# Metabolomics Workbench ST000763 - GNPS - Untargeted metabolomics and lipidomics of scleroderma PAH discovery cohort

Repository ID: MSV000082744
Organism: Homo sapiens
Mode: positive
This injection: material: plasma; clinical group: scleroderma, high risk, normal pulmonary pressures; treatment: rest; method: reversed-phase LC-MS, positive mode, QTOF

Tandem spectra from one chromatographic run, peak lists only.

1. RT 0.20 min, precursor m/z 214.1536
# mz	norm. int.
85.0365	14
113.0301	41
113.9466	10
127.0802	30
154.9682	6
155.0766	38
172.9788	20
197.1186	100

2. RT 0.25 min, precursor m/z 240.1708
# mz	norm. int.
84.0790	8
85.0369	55
98.9700	10
127.0433	2
127.0803	100
149.0139	9
153.0964	9
155.1086	4
157.9684	5
180.9697	60
181.0889	7
195.1137	15
198.0743	15
198.1122	11
198.1488	6
223.1087	5

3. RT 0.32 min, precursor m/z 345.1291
# mz	norm. int.
110.0553	8
141.0127	3
152.0636	100
328.0881	21

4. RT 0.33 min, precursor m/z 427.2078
# mz	norm. int.
55.0577	7
100.1118	91
131.0219	5
193.0721	11
207.0809	6
207.0931	6
208.0935	100
209.0929	34
209.1040	14
220.0873	29
314.1413	4
343.1706	4
347.1063	11
381.1586	15
409.1646	64

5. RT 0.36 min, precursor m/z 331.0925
# mz	norm. int.
98.9172	5
112.8956	15
114.8933	22
116.8909	5
136.9464	3
150.9773	7
166.9523	12
181.0612	2
183.0914	2
198.0907	4
210.0982	2
226.0880	6
236.0714	5
242.0847	2
248.7810	19
248.9547	5
252.0800	3
253.0894	3
254.0856	11
254.8532	7
256.0955	3
256.8524	6
269.0847	2
270.0774	25
270.8318	5
272.8272	7
299.1421	3
331.0909	100

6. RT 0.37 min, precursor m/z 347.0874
# mz	norm. int.
98.9179	2
112.8954	11
114.8924	22
116.8888	4
139.0564	2
166.0641	7
166.9514	19
167.0518	7
182.9706	6
194.0588	17
195.0685	7
204.9724	5
207.0159	4
218.9424	3
222.0558	100
223.0588	6
248.7762	3
248.9310	3
251.0594	87
264.9283	16
269.0580	3
270.8261	11
272.8256	9
278.9024	3
283.0834	4
297.0508	18
329.0730	3
347.0870	100

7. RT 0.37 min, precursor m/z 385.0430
# mz	norm. int.
112.8961	53
114.8939	36
120.9664	4
122.9662	7
136.9424	22
138.9385	95
160.9016	3
202.9675	17
204.9686	16
212.8718	4
218.9449	7
220.9413	69
221.0074	4
234.9129	4
252.8564	7
268.8307	9
284.8086	10
284.9747	25
286.8033	70
286.9376	8
286.9719	31
300.9438	11
302.9027	3
302.9449	100
303.0431	7
308.8456	4
310.8524	5
385.0459	23

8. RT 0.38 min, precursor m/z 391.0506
# mz	norm. int.
112.8958	67
136.9400	13
210.8731	3
292.8762	100
308.8499	3

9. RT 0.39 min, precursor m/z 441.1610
# mz	norm. int.
96.9236	4
112.8955	70
136.9402	14
202.9679	3
218.9428	5
260.9297	12
268.8251	5
276.9019	100
284.9758	3
292.8741	6
300.9486	13
359.0859	2
380.9785	3

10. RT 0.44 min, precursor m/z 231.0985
# mz	norm. int.
77.0404	2
105.0263	2
149.0139	3
231.1001	100

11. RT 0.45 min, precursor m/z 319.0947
# mz	norm. int.
94.9302	4
136.9393	14
138.9390	20
160.9034	2
176.8749	3
176.9322	2
178.8719	1
218.9418	5
220.8927	1
220.9407	7
220.9655	1
234.9172	3
236.9159	7
236.9496	1
236.9897	2
274.9126	6
319.0934	100

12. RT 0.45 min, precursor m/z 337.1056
# mz	norm. int.
94.9299	5
112.8968	1
114.8987	4
136.9397	5
136.9744	10
138.9380	23
140.9507	2
176.8746	22
178.8749	5
194.9058	6
236.9186	3
238.1187	8
254.9171	7
254.9881	4
255.0665	7
292.8748	11
320.0904	2
337.1085	100

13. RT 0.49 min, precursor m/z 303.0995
# mz	norm. int.
94.9314	51
136.9403	55
138.9380	97
160.8978	18
204.9336	20
220.9425	100
220.9756	21
221.0343	7

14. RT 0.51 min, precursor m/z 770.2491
# mz	norm. int.
383.9802	2
384.0767	15
409.1642	8
425.1346	100
426.1405	9
770.2516	11

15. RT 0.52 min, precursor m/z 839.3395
# mz	norm. int.
425.1366	37
453.1679	100
839.3420	13

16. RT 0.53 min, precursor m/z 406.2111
# mz	norm. int.
69.0348	3
93.0714	3
105.0713	13
106.0775	5
107.0799	5
121.0667	11
122.0703	5
123.0739	4
129.0558	4
147.0663	2
198.0164	6
214.0465	6
258.0409	5
267.1362	3
269.1377	3
283.1015	3
283.1140	5
284.0108	3
284.0258	7
285.9951	2
302.0294	21
346.0243	100
347.0323	3
371.1657	5
388.1791	10
389.1845	79
389.2235	2
406.2154	27

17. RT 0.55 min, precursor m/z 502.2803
# mz	norm. int.
70.0668	1
88.0772	17
88.1136	16
119.0864	7
135.0804	2
281.1377	1
397.2080	1
415.2118	15
502.2860	100

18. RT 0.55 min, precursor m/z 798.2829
# mz	norm. int.
337.9739	4
346.0301	3
383.9783	76
384.0832	8
384.1041	3
384.1396	5
384.1592	4
437.1902	24
453.1680	100
454.1747	20
455.1777	2
798.2922	11

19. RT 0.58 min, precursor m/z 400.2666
# mz	norm. int.
55.0588	4
67.0558	3
88.1166	7
100.1132	50
383.1003	8
400.2625	100

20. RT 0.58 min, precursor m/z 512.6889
# mz	norm. int.
89.0611	26
89.0687	5
97.0733	63
98.0966	100
100.1070	17
119.0846	51
133.0814	25
133.0913	13
184.0733	22
259.0582	53
327.1951	58
327.2097	90
415.2059	22
415.2246	11
441.3368	17
453.1527	59
453.1872	35
494.3137	24
494.3388	49
495.3780	24
495.3937	12

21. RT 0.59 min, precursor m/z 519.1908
# mz	norm. int.
437.1924	100
458.9533	4
459.1761	14
478.1384	9

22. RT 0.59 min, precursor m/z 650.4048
# mz	norm. int.
86.0979	5
219.1766	17
235.1789	100
236.1376	5
236.1843	68
387.1776	4
415.2035	8
415.2433	3
437.1880	5
437.2024	2
454.1614	2

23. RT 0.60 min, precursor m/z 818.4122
# mz	norm. int.
119.0861	12
135.0815	4
267.1226	2
281.1399	6
387.1807	24
404.2083	11
415.2127	100
432.2381	43
818.4166	20

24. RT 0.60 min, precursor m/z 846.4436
# mz	norm. int.
119.0864	13
135.0814	4
281.1400	9
295.1189	3
397.2013	3
415.2117	100
432.2385	46
846.4424	18

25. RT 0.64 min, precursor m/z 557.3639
# mz	norm. int.
84.0826	3
142.1294	4
143.1185	36
143.1546	100
229.0549	3
323.1702	3
363.1248	8
475.1514	5
496.9035	3
497.2058	39

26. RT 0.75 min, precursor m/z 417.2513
# mz	norm. int.
91.0558	3
107.0863	4
108.0895	2
117.0698	3
119.0864	100
120.0894	65
121.0933	18
133.0649	3
135.0808	13
136.0842	9
137.0871	3
282.1451	3
283.1416	6
297.1233	2
399.2110	3

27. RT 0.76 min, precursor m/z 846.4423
# mz	norm. int.
119.0866	10
135.0815	3
281.1398	7
415.2124	100
432.2392	21
846.4440	10

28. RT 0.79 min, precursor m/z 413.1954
# mz	norm. int.
81.0404	3
83.0578	6
105.0721	6
111.0415	5
129.0516	7
133.0631	100
135.0862	6
199.1086	3
261.1200	5
263.1294	39
279.1220	82
279.1407	12
395.1928	15
413.1980	80

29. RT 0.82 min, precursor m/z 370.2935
# mz	norm. int.
60.0831	1
83.0548	2
84.0535	1
85.0302	9
100.1176	1
121.1080	1
135.0777	1
144.1037	3
174.0938	1
175.0231	2
176.0182	1
227.0393	1
257.0603	2
258.0554	2
311.2243	3
313.1194	13
314.1240	21
370.2967	100

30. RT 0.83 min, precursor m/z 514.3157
# mz	norm. int.
55.0577	1
83.0874	5
100.1137	44
119.0861	18
135.0810	5
281.1396	4
295.1192	1
397.2010	1
415.2126	37
454.1598	2
512.6818	1
514.3165	100

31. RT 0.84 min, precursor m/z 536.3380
# mz	norm. int.
100.1139	11
119.0886	3
281.0421	5
395.1029	3
437.2065	2
437.2332	5
437.2426	1
438.1991	8
451.1566	6
453.1716	1
454.1745	60
463.1744	1
476.1591	14
501.3890	3
519.2280	11
519.3997	4
536.3372	100

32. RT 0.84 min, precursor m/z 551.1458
# mz	norm. int.
417.0466	11
453.1660	100
453.1902	8
491.1203	25
491.1382	17
513.1158	7

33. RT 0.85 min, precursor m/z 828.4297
# mz	norm. int.
119.0858	18
135.0818	2
199.1134	3
247.1366	4
263.1255	8
263.1376	4
397.2024	90
414.0773	2
414.2289	100
415.2104	32
432.2364	7
460.2753	22
828.4208	17

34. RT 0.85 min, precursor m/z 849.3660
# mz	norm. int.
415.2158	7
416.2156	10
417.2195	8
418.2156	2
418.2360	3
433.2406	2
435.1614	100
437.1963	35
453.1673	9

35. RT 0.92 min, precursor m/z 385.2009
# mz	norm. int.
105.0730	9
119.0833	3
133.0659	100
135.0850	3
202.8969	3
251.1259	64
324.9462	3
368.0031	7
385.2019	23

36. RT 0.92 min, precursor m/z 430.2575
# mz	norm. int.
79.0579	3
88.0780	15
88.1137	13
100.1126	5
105.0669	11
119.0818	3
119.0925	3
133.0642	100
136.0859	3
151.0717	3
199.1110	5
251.1268	87
263.1416	3
279.1212	27
385.1968	23
395.1866	7
413.1818	7
413.2016	19
430.2612	77

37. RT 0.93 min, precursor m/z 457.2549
# mz	norm. int.
59.0626	11
88.0828	1
119.0865	10
133.0997	5
133.1107	3
161.1348	19
337.2146	14
440.2545	12
457.2492	100

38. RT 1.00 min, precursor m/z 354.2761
# mz	norm. int.
88.0771	15
88.1134	100
98.9835	7
155.0469	2
211.1085	4
267.1725	13
354.2781	42

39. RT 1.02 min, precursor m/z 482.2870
# mz	norm. int.
59.0610	3
100.1128	67
119.0845	12
297.1473	33
338.9682	28
429.3387	38
447.3579	48
465.3578	33
482.2852	100

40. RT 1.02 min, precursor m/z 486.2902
# mz	norm. int.
83.0822	3
83.0892	1
88.0786	10
88.1098	7
100.1110	17
100.1261	4
136.9330	15
192.9906	3
196.9538	11
309.0731	4
335.1914	2
365.1578	28
366.1339	19
399.2503	2
441.2299	17
451.3706	11
469.3871	2
486.2896	100

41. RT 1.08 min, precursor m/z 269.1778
# mz	norm. int.
80.9735	10
82.9811	7
98.9847	100
99.9899	7
100.9882	97
155.0466	16
156.0502	8
157.0497	23
209.1216	11
212.1138	4
213.1115	23
227.1457	3
269.1773	46

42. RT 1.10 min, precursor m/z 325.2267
# mz	norm. int.
59.0632	100
98.9864	3
150.0233	6
155.0399	2
280.1640	11
325.2238	89

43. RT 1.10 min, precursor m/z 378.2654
# mz	norm. int.
55.0568	4
83.0868	15
100.1130	100
129.0190	10
138.9960	3
149.0256	3
185.0805	13
201.0465	4
256.9628	4
257.9669	9
259.1548	10
279.0950	22
287.1542	3
361.2231	17
378.2611	72

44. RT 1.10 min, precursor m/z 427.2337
# mz	norm. int.
59.0622	24
88.1108	7
119.0873	13
147.0765	5
427.2323	100

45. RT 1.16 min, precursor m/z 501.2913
# mz	norm. int.
59.0628	20
100.1155	1
104.9912	1
119.0853	3
120.0858	1
133.0654	2
135.0815	1
235.0841	3
235.1369	3
235.1858	2
336.8967	1
375.9722	3
380.8994	1
380.9262	2
396.9620	1
402.0937	1
419.1845	18
433.1261	1
440.9926	1
441.0951	2
441.1657	4
456.2414	3
456.2911	5
484.1328	1
484.2353	2
484.2692	2
499.7060	1
501.2934	100

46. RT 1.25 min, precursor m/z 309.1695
# mz	norm. int.
99.0484	19
109.1008	5
127.0844	11
133.0607	39
133.0682	53
142.0692	17
159.1185	46
201.0864	7
226.1614	29
231.0969	100
249.1155	49

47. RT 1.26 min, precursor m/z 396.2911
# mz	norm. int.
83.0888	12
100.1134	100
379.3118	16
396.2908	94

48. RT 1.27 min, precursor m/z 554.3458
# mz	norm. int.
83.0879	2
100.1132	11
119.0876	5
413.2705	9
455.2119	1
455.2429	16
494.3281	2
495.1805	1
501.3792	2
501.4203	1
519.3983	6
537.3987	5
537.4211	1
542.3107	3
542.3358	2
554.3507	100

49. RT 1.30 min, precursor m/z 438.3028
# mz	norm. int.
100.1146	32
100.1253	12
256.9709	13
361.3050	69
403.3288	49
421.3278	42
421.3553	25
438.2967	100

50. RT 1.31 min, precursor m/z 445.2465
# mz	norm. int.
59.0618	3
59.0694	10
296.9947	6
384.9724	7
428.2160	35
445.2412	100

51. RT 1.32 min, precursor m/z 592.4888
# mz	norm. int.
100.1132	41
104.1086	15
119.0876	16
133.0653	17
146.9853	6
187.0576	5
261.1132	6
279.1225	16
279.2296	8
413.1937	17
413.2077	7
413.3124	10
450.1362	7
450.1676	5
519.2260	16
533.2545	47
533.2751	8
534.3574	19
547.2748	8
547.2997	11
562.2986	36
574.3525	11
574.4540	6
575.2346	25
575.3846	6
575.4099	19
575.4354	14
592.4800	100
